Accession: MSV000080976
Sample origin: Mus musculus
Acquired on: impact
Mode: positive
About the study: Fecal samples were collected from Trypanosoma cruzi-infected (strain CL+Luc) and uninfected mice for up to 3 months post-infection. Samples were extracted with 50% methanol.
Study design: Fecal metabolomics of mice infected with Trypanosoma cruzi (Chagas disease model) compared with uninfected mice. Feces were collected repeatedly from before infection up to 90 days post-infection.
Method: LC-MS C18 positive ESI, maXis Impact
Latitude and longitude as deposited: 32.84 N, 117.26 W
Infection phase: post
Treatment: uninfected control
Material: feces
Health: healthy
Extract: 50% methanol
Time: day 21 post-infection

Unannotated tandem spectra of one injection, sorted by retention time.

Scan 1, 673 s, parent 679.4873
+++, >33%: 117.0956,175.1361,186.1278,233.1770,313.2027,351.2293,380.2479,389.2538,409.2696,409.7729,438.2899,438.7909,447.2945,467.3108,467.8112,496.3328,505.3362,525.3533,563.3788,621.4177
++, 8-33%: 108.0913,115.0798,157.1093,157.1260,331.2119,371.2425,380.7473,448.2991,496.8350,506.3408,554.3741,583.3939,677.2099,677.4149,677.4597,677.7158

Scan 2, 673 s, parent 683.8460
+++, >33%: 117.0957,175.1370,186.1276,371.2429,380.2474,389.2526,409.2691,409.7724,438.2892,438.7914,447.2946,467.3098,467.8125,496.3320,496.8324,505.3343,525.3501,554.3733,563.3760,621.4178,679.4605,680.4631
++, 8-33%: 157.1098,233.1777,313.2015,331.2110,342.2214,351.2275,380.7502,448.2968,506.3387,525.8528,583.3908,622.4218

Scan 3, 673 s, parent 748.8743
+++, >33%: 117.0958,157.1258,175.1376,186.1277,359.2237,388.2471,389.2505,405.2492,409.2684,417.2630,438.2877,446.2851,446.7907,447.2906,453.2970,467.3084,475.3096,482.3154,496.3298,504.3280,505.3303,521.3268,533.3482,533.8540,562.3714,563.3751,579.3751,621.4165,679.4603,695.4561,701.4801,701.8120,702.1489,737.4989,745.5060,745.8385

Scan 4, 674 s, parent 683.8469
+++, >33%: 117.0960,175.1373,380.2493,389.2522,409.2699,409.7700,438.2897,438.7923,447.2953,467.3116,467.8124,496.3315,496.8337,505.3365,525.3530,554.3744,563.3779,621.4177,679.4625,680.4633
++, 8-33%: 157.1082,186.1283,233.1787,313.2022,331.2113,351.2271,371.2435,380.7505,429.2841,448.2997,506.3382,525.8544,554.8785,583.3939,622.4226

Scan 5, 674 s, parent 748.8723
+++, >33%: 99.0862,117.0959,157.1264,175.1375,186.1284,233.1784,313.2010,359.2248,380.2483,389.2539,405.2445,409.2688,417.2641,438.2886,446.2867,447.2946,467.3134,475.3093,496.3354,504.3307,505.3358,521.3315,533.3513,562.3676,563.3777,620.4136,621.4200,679.4604,695.4518,701.8120,702.1446,737.5026,745.1702,745.5017,745.8428,746.7527

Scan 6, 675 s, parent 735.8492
+++, >33%: 380.2489,395.2515,409.2686,424.2763,438.2924,447.2940,453.2972,453.7993,467.3095,482.3170,496.3300,511.3386,525.3527,540.3561,651.4311,679.4639,686.8052,687.1404,687.4727
++, 8-33%: 117.0962,157.1251,175.1350,233.1776,331.2115,361.2218,419.2658,424.7748,477.3081,482.8200,505.3377,540.8641,563.3793,593.3849,621.4231,687.8116,709.4711

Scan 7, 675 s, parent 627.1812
+++, >33%: 158.9672,177.1186,216.9286,226.9557,366.2296,373.2434,380.2485,389.2538,402.2578,424.2789,431.2853,432.2730,433.2748,438.2888,447.2931,453.2963,460.3027,467.3125,482.8239,489.3136,496.3336,505.3198,519.3386,535.3394,554.3670,563.3715,576.3702,577.3799,581.3501,621.4121,624.9442

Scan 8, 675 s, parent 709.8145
+++, >33%: 686.8045,687.1393,687.4744
++, 8-33%: 687.8071,688.1415,706.4857,707.4755,707.7232,707.9733
+, <8%: 688.4703,706.1481,706.8153,707.1533,708.2239

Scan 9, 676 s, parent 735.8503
+++, >33%: 99.0863,117.0962,175.1371,361.2228,380.2474,389.2524,395.2525,409.2695,419.2632,424.2752,438.2918,447.2947,453.2946,453.7979,467.3120,467.8126,477.3029,482.3149,496.3320,505.3384,511.3364,525.3513,540.3615,563.3766,621.4194,651.4255,679.4627,686.8033,687.1405,687.4719,709.4722
++, 8-33%: 115.0800,157.1258,431.2833,482.8178,511.8362

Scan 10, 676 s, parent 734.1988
+++, >33%: 117.0953,157.1279,175.1367,380.2485,389.2528,409.2658,419.2635,424.2757,438.2899,447.2928,453.2964,477.3053,482.3182,505.3342,511.3373,621.4210,679.4597,686.8025,687.1395,687.4708,731.1653
++, 8-33%: 99.0856,233.1774,361.2180,395.2549,467.3116,496.3322,511.8382,525.3510,535.3455,540.3544,563.3808,593.3839,651.4281,687.8087,709.4690

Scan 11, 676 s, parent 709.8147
+++, >33%: 686.8054,687.1384,687.4739,687.8069
++, 8-33%: 688.1390,706.1485,706.4863,706.8165,707.4720,707.7179,707.9720
+, <8%: 687.0651,688.4744,707.1493,708.2173

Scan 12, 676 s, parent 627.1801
+++, >33%: 117.0965,144.0810,158.9682,177.1180,226.9543,349.1833,402.2672,409.2673,418.2555,431.2849,438.3000,446.2823,447.2857,460.3081,467.3028,496.3321,496.8435,505.3245,534.3406,537.3392,540.3684,541.8467,548.3625,554.3746,563.3671,569.3748

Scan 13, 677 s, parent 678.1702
+++, >33%: 117.0958,380.2484,389.2532,409.2702,438.2897,447.2940,467.3105,496.3318,505.3350,525.3538,674.6991,674.9499,675.2008
++, 8-33%: 157.1270,175.1369,186.1276,233.1785,313.1999,331.2100,342.2236,351.2274,371.2432,380.7503,409.7729,429.2856,438.7941,467.8109,496.8330,525.8531,554.3759,563.3735,583.3903,621.4172,674.4501,675.4553,675.6993

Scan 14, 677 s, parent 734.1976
+++, >33%: 99.0858,115.0800,117.0957,157.1254,175.1366,380.2505,389.2535,395.2556,409.2690,419.2639,424.2750,438.2906,447.2949,453.2969,460.3018,467.3118,477.3037,482.3165,482.8215,496.3330,505.3362,540.3592,563.3820,569.3824,621.4161,651.4288,679.4590,686.8030,687.1411,687.4752,709.4681
++, 8-33%: 351.2293,361.2228,366.2304,511.3381,525.3562

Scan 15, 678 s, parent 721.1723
+++, >33%: 721.1625
++, 8-33%: 701.4793,701.8176,702.1498
+, <8%: 99.0855,117.0954,175.1369,380.2527,389.2522,409.2681,431.2779,433.2769,438.2858,447.2929,460.3015,467.3112,489.3231,489.8255,491.3210,496.3315,496.8327,505.3362,518.3450,526.3658,549.3577,563.3773,607.4123,621.4166,665.4423,679.4664,680.4632,685.6981,702.4807,718.4747,718.9831,719.2269

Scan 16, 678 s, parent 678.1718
+++, >33%: 117.0960,389.2540,409.2690,438.2902,447.2957,467.3106,496.3318,674.6996,674.9514,675.2030
++, 8-33%: 157.1278,175.1357,233.1795,313.2036,331.2126,342.2217,351.2266,371.2441,380.2500,380.7507,409.7726,438.7927,467.8136,496.8320,505.3360,506.3441,525.3521,525.8528,554.3734,563.3781,612.4169,621.4198,663.6950,674.4492,675.4509,675.7053

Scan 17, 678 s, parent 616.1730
+++, >33%: 115.0816,117.0956,158.9668,176.0714,226.9537,380.2513,389.2518,395.2549,425.2646,438.2909,460.3061,475.3116,496.3346,503.3133,518.8402,519.3450,548.3557,554.3596,554.8785,555.3713,570.3630,577.3721,583.4072,599.8993

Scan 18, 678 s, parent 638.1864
+++, >33%: 87.0490,117.0954,158.9668,175.1346,226.9559,389.2464,409.2721,410.2678,417.2704,418.2554,424.2788,431.2822,438.2906,447.2962,467.3119,496.3241,496.8288,525.3503,525.8546,527.3279,556.3521,556.8471,563.3753,576.9021,583.3973,614.8884,625.3802

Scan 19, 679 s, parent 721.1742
+++, >33%: 117.0966,175.1372,373.2430,375.2365,380.2507,389.2541,402.2634,409.2662,431.2823,433.2802,438.2921,438.7950,447.2948,460.3048,467.3097,489.3248,496.3306,505.3368,518.3419,525.3537,547.3649,549.3637,563.3795,607.4058,621.4207,665.4391,679.4597,701.4811,701.8150,702.1500,703.4819,718.7252
++, 8-33%: 186.1305,489.8246,491.3163

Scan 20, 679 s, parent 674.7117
+++, >33%: 87.0500,99.0856,108.0917,117.0962,137.1122,157.1262,175.1370,233.1799,313.2038,380.2504,389.2528,409.2716,438.2928,447.2947,467.3081,467.8112,496.3315,496.8339,505.3356,563.3787,621.4168
++, 8-33%: 115.0807,177.1180,331.2101,371.2403,417.2652,429.2838,438.7891,448.3008,453.2994,468.3035,506.3402,525.3555,554.3706,554.8761,671.1987

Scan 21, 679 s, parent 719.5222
+++, >33%: 117.0955,175.1365,186.1272,380.2510,389.2549,402.2585,431.2813,433.2799,438.2918,447.2976,448.2984,460.3049,467.3089,467.8153,489.3231,496.3337,505.3345,518.3469,525.3513,563.3782,621.4197,665.4437,679.4608,701.8166,716.1548,716.4890,716.8288,717.1600
++, 8-33%: 99.0865,373.2398,409.2640,431.7854,491.3178,547.3695,549.3630

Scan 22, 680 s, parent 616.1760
+++, >33%: 81.0376,87.0475,176.0689,226.9543,380.2532,389.2504,409.2696,431.2821,432.2812,438.2916,447.2928,460.3052,461.2978,467.3065,489.3288,496.3291,518.3470,518.8341,519.3348,541.3452,554.3845,583.3987,595.3619,607.3987,613.0744

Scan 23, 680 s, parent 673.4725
+++, >33%: 87.0499,108.0911,115.0800,117.0975,157.1287,175.1375,389.2508,447.2914,505.3279,563.3715,669.9516,670.4374,670.9387,671.1989,671.4460
++, 8-33%: 99.0859,157.1097,166.1329,186.1290,255.1609,291.2194,331.2132,345.2051,349.1860,410.2609,511.3365,525.3539,527.3423,534.3446,547.3668,554.3763,556.3711,614.4072,621.4203,653.1975,670.6956

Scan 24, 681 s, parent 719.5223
+++, >33%: 99.0852,115.0799,117.0954,157.1273,175.1359,186.1279,233.1769,375.2385,380.2484,389.2532,402.2627,409.2705,431.2810,433.2810,438.2923,438.7888,447.2964,460.3021,467.3132,467.8165,489.3244,491.3235,496.3296,496.8326,505.3341,518.3433,525.3556,547.3635,554.3715,563.3779,576.3875,607.4074,621.4174,665.4517,679.4595,716.4918

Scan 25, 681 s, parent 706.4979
+++, >33%: 686.8062,687.1408,706.4879
++, 8-33%: 438.2911,687.4748,687.8072,703.2290,703.4806
+, <8%: 115.0803,117.0956,157.1272,175.1367,233.1785,313.2013,351.2294,380.2482,380.7488,389.2542,409.2700,409.7721,438.7908,447.2965,467.3126,467.8118,496.3314,496.8311,505.3360,525.3549,554.3781,563.3783,621.4166,679.4614,688.1463,702.8214,702.9769,703.7299

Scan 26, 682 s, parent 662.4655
+++, >33%: 99.0855,133.0905,157.1242,158.9697,175.1384,226.9546,359.2254,366.2371,417.2650,432.2797,439.2855,446.2930,482.3157,483.3140,496.3329,504.3274,511.3347,525.3531,526.3476,533.3515,533.8572,554.3694,562.3640,591.3911,595.3659,598.9070,613.9014,621.4105,623.4023,639.3905,659.6876,660.1888,660.4445

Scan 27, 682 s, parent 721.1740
+++, >33%: 721.1639
+, <8%: 99.0865,117.0961,157.1251,175.1380,351.2303,380.2505,389.2561,402.2632,409.2726,409.7702,431.2847,431.7881,433.2791,438.2907,438.7957,447.2929,460.3045,460.8063,467.3117,489.3239,489.8266,491.3198,496.3316,505.3367,518.3470,525.3539,547.3650,549.3581,554.3724,563.3771,576.3906,607.4064,621.4219,665.4478,679.4624

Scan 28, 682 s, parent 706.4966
+++, >33%: 706.4885
++, 8-33%: 686.8069,687.1431,687.4756
+, <8%: 87.0509,117.0966,175.1377,186.1276,233.1773,313.2024,351.2301,371.2437,380.2488,389.2544,409.2687,409.7752,438.2920,438.7923,447.2954,467.3124,467.8156,496.3333,496.8352,505.3394,525.3549,525.8542,554.3750,563.3799,583.3938,621.4195,679.4616,687.8099,702.9751,703.2254,703.4775,703.7297

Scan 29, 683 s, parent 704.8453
+++, >33%: 467.3120,686.8059,687.1431,701.4808,701.8160,702.1509,702.4877,703.2278
++, 8-33%: 87.0502,115.0807,117.0971,175.1387,186.1292,351.2279,380.2492,389.2526,409.2689,409.7752,438.2923,438.7921,447.2961,467.8171,496.3333,496.8358,505.3390,525.3544,525.8542,554.3724,554.8773,563.3802,621.4227,679.4600,685.7061,687.4780,702.8145,702.9822

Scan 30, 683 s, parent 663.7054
+++, >33%: 87.0495,99.0868,117.0966,133.0916,226.9574,233.1808,349.1839,388.2435,403.2544,409.2675,417.2661,438.2925,447.2830,453.2932,468.3043,475.3104,476.3054,497.3274,504.3270,505.3243,512.3356,519.3348,541.3547,547.3627,554.3658,584.3844,599.3858,599.8912,607.4053,613.4054,621.4085,627.4291
